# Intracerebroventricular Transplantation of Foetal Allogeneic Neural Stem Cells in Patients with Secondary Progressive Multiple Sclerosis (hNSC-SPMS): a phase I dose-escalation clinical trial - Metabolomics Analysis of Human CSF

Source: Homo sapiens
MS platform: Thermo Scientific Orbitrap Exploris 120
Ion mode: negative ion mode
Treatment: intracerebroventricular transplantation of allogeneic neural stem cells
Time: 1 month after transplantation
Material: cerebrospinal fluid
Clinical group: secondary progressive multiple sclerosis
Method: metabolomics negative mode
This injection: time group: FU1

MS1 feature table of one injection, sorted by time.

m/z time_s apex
173.0091 229 7.5e4
238.8917 229 7.4e4
98.9720 229 7.3e5
178.9449 229 2.6e5
96.9763 229 1.7e5
164.8891 229 1.5e5
156.9973 229 1.2e5
161.8896 229 1.2e5
311.1688 229 1.2e5
158.8906 229 1.1e5
162.8885 229 1.0e5
180.8595 229 1.0e5
158.9254 229 1.0e5
258.9179 229 9.8e4
416.8144 229 9.8e4
240.9082 229 9.3e4
133.0143 229 9.0e4
292.8994 229 8.9e4
196.8854 229 8.5e4
163.8897 229 7.6e4
166.8912 229 7.3e4
144.9774 229 7.2e4
161.9136 229 7.1e4
279.8702 229 6.8e4
198.8972 229 1.1e6
277.8744 229 3.6e5
238.9118 229 2.3e5
236.9160 229 2.2e5
356.8475 229 2.1e5
176.9493 229 2.0e5
199.8972 229 1.9e5
88.9881 229 1.8e5
346.0558 229 1.5e5
575.1037 229 1.1e5
290.9033 229 1.1e5
158.9931 229 9.9e4
201.9044 229 9.3e4
178.8588 229 8.2e4
143.1078 229 8.0e4
256.9222 229 7.6e4
